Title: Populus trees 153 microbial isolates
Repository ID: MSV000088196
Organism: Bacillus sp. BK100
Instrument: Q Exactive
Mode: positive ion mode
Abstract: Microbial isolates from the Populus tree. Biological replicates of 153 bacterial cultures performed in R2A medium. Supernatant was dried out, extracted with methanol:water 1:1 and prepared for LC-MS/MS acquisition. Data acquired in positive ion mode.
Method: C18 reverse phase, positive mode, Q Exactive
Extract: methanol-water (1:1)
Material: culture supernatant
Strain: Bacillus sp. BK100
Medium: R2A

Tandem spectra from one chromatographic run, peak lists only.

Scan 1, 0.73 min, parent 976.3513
peak 120.0801 283
peak 127.0383 183
peak 145.0487 355
peak 162.0904 205
peak 163.0589 118
peak 166.0854 900
peak 208.0957 680
peak 232.0952 114
peak 244.0953 211
peak 246.1107 90
peak 264.1211 99
peak 274.1055 158
peak 292.1162 1000
peak 293.1190 101
peak 310.1266 1000
peak 311.1302 76
peak 328.1371 298
peak 472.1788 192

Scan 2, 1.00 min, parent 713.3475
peak 260.1245 60
peak 284.1242 43
peak 430.1938 117
peak 543.2415 1000
peak 544.2440 139
peak 600.2629 120
peak 713.3489 77

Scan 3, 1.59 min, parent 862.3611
peak 270.1088 155
peak 367.1256 56
peak 384.1517 199
peak 450.1613 46
peak 467.1895 102
peak 468.1725 64
peak 485.1994 67
peak 614.2416 154
peak 615.2246 133
peak 632.2531 1000
peak 633.2557 164

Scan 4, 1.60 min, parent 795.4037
peak 127.0868 47
peak 155.0816 71
peak 187.1081 130
peak 268.1296 68
peak 323.1359 51
peak 325.1512 101
peak 342.1782 49
peak 357.1774 183
peak 394.2091 49
peak 436.1834 65
peak 454.2303 1000
peak 455.2331 110
peak 493.2047 61
peak 511.2520 384
peak 609.3004 79
peak 621.3005 56
peak 639.3094 45
peak 795.4044 76

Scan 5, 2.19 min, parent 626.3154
peak 199.1079 68
peak 224.1033 179
peak 227.1030 370
peak 229.1550 1000
peak 230.1586 59
peak 252.0982 166
peak 269.1247 185
peak 284.1243 87
peak 335.1350 50
peak 352.1618 56
peak 353.1458 84
peak 363.1302 56
peak 370.1723 90
peak 380.1570 136
peak 381.1407 132
peak 398.1676 242
peak 437.2395 66
peak 455.2506 66

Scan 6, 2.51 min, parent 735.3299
peak 171.0766 189
peak 188.1033 78
peak 203.1213 53
peak 231.1167 65
peak 242.1140 389
peak 243.1340 53
peak 245.0770 47
peak 290.1354 87
peak 357.1411 456
peak 360.1586 81
peak 361.1729 50
peak 414.1628 140
peak 418.2104 130
peak 432.1728 50
peak 446.2030 61
peak 513.2311 283
peak 531.2416 1000
peak 532.2448 163

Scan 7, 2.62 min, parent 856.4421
peak 147.0766 247
peak 213.0872 229
peak 260.1608 363
peak 270.1088 297
peak 287.1353 165
peak 323.1718 179
peak 341.1824 515
peak 351.1667 104
peak 369.1773 897
peak 454.2661 165
peak 456.2093 145
peak 482.2614 395
peak 484.2044 451
peak 569.2935 109
peak 597.2886 1000
peak 598.2917 161
peak 628.3308 443
peak 710.3726 252

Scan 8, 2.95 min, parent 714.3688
peak 101.0711 511
peak 214.1554 46
peak 217.0823 133
peak 229.1551 459
peak 245.0772 452
peak 262.1038 121
peak 355.1253 99
peak 373.1360 1000
peak 374.1392 84
peak 458.2250 41
peak 486.2199 103

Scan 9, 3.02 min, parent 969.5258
peak 147.0766 210
peak 213.0871 158
peak 260.1607 314
peak 270.1087 328
peak 270.1816 160
peak 323.1717 218
peak 341.1826 485
peak 369.1773 949
peak 385.1355 206
peak 454.2663 243
peak 456.2092 326
peak 482.2616 679
peak 484.2043 732
peak 595.3453 187
peak 597.2886 1000
peak 628.3312 476
peak 710.3730 835
peak 711.3738 168

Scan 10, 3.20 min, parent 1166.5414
peak 183.1496 450
peak 211.1444 515
peak 217.1374 100
peak 245.1320 110
peak 340.1874 686
peak 409.2083 101
peak 455.2143 1000
peak 456.2169 103
peak 526.2509 447
peak 623.2690 208
peak 639.3336 109
peak 640.2931 263
peak 723.3312 140
peak 724.3164 108
peak 741.3424 112
peak 904.4034 164
peak 905.3896 176
peak 922.4163 263

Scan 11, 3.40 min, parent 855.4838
peak 187.1079 396
peak 215.1031 191
peak 243.1343 205
peak 300.1926 162
peak 314.1715 336
peak 328.1877 175
peak 340.1509 247
peak 342.2034 212
peak 358.1616 369
peak 411.2239 365
peak 427.2563 227
peak 429.2342 218
peak 439.2191 458
peak 443.2142 339
peak 457.2297 1000
peak 528.3022 247
peak 556.2982 890
peak 570.3141 183

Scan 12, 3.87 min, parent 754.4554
peak 169.1338 70
peak 197.1287 204
peak 263.1394 267
peak 296.1972 295
peak 360.1923 1000
peak 361.1957 122
peak 367.2708 87
peak 395.2660 64

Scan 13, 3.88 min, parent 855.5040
peak 169.1337 65
peak 197.1285 138
peak 263.1393 258
peak 296.1972 126
peak 298.1764 115
peak 360.1923 1000
peak 361.1955 112
peak 369.2507 74
peak 379.2351 50
peak 395.2661 44
peak 397.2451 348
peak 401.1674 52
peak 468.3182 98
peak 478.3032 107
peak 496.3139 151

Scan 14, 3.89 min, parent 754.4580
peak 169.1338 90
peak 197.1286 163
peak 263.1394 245
peak 296.1973 315
peak 360.1923 1000
peak 361.1953 92
peak 367.2708 92
peak 395.2662 59

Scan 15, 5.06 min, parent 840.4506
peak 120.0808 161
peak 231.1131 102
peak 233.1652 51
peak 249.1236 63
peak 261.1602 51
peak 272.1608 49
peak 303.1706 1000
peak 304.1741 88
peak 330.1815 69
peak 344.1973 710
peak 345.2007 75
peak 362.2076 90
peak 443.2656 49
peak 450.2393 258
peak 533.2762 435
peak 534.2794 88
peak 551.2867 76
peak 632.3452 56

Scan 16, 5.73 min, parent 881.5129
peak 120.0810 129
peak 231.1129 57
peak 272.1606 61
peak 303.1707 1000
peak 304.1733 97
peak 330.1820 106
peak 344.1973 550
peak 362.2082 65
peak 419.2296 74
peak 422.2454 56
peak 443.2660 55
peak 450.2397 449
peak 507.2602 69
peak 514.3028 63
peak 533.2767 724
peak 534.2798 109
peak 551.2876 152
peak 632.3452 257

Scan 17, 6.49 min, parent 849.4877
peak 120.0809 177
peak 231.1132 144
peak 303.1708 1000
peak 304.1744 80
peak 330.1819 168
peak 344.1975 709
peak 345.2009 81
peak 355.1987 71
peak 401.2192 91
peak 443.2661 74
peak 450.2398 205
peak 502.2676 59
peak 514.3027 108
peak 533.2766 582
peak 534.2798 97
peak 604.3502 62
peak 615.3514 147
peak 632.3448 149

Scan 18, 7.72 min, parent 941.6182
peak 123.0805 84
peak 199.1804 123
peak 215.1027 58
peak 227.1756 493
peak 247.1293 98
peak 326.2439 107
peak 328.1878 65
peak 342.2644 68
peak 346.1980 81
peak 370.2593 1000
peak 371.2622 135
peak 441.2712 112
peak 459.2802 65
peak 465.3318 70
peak 483.3436 745
peak 484.3477 71
peak 596.4254 119
peak 615.2668 58

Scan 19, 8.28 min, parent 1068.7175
peak 146.1177 55
peak 199.1807 100
peak 201.1237 78
peak 227.1756 338
peak 326.2440 54
peak 328.1872 188
peak 342.2027 72
peak 352.2481 56
peak 370.2593 850
peak 371.2620 70
peak 413.2758 57
peak 441.2714 494
peak 465.3337 79
peak 483.3436 1000
peak 484.3475 111
peak 554.3552 57
peak 596.4280 250
peak 699.4652 135

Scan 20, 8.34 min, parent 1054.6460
peak 104.0529 293
peak 217.1373 364
peak 227.1758 713
peak 229.1186 385
peak 245.1318 628
peak 245.1862 247
peak 328.1873 423
peak 342.2030 312
peak 346.1437 351
peak 352.2487 949
peak 370.2592 850
peak 441.2711 764
peak 459.2279 996
peak 465.3334 927
peak 483.3431 1000
peak 572.3110 327
peak 596.4272 244
peak 703.4058 864

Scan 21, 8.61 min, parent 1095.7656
peak 227.1759 581
peak 229.1185 217
peak 245.1861 205
peak 326.2441 198
peak 328.1874 283
peak 342.2032 261
peak 366.2646 402
peak 384.2751 324
peak 395.2657 229
peak 441.2714 820
peak 455.2868 231
peak 479.3481 474
peak 497.3592 697
peak 554.3540 408
peak 592.4343 240
peak 610.4436 515
peak 685.4505 1000
peak 686.4536 201

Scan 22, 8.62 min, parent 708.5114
peak 439.2042 42
peak 495.2664 666
peak 496.2690 91
peak 551.3290 1000
peak 552.3323 218
peak 607.3918 737
peak 608.3948 172
peak 663.4551 170
peak 664.4573 67

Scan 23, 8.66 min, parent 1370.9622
peak 495.2669 351
peak 496.2690 78
peak 551.3290 858
peak 552.3318 288
peak 607.3918 1000
peak 608.3948 427
peak 663.4542 687
peak 664.4574 349

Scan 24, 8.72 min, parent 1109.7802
peak 199.1806 191
peak 201.1234 176
peak 227.1757 459
peak 328.1868 338
peak 342.2028 201
peak 380.2803 324
peak 395.2662 221
peak 398.2912 376
peak 423.2606 185
peak 441.2712 959
peak 455.2854 191
peak 493.3644 394
peak 511.3750 592
peak 554.3560 251
peak 606.4470 259
peak 624.4587 412
peak 685.4496 1000
peak 723.5267 167

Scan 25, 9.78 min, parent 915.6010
peak 105.1004 8
peak 123.0415 10
peak 202.7666 8
peak 445.4629 9
peak 619.1628 9
peak 645.3464 156
peak 646.3514 26
peak 673.3774 55
peak 823.5864 9
peak 870.3139 9
peak 907.2989 9
peak 915.6022 1000
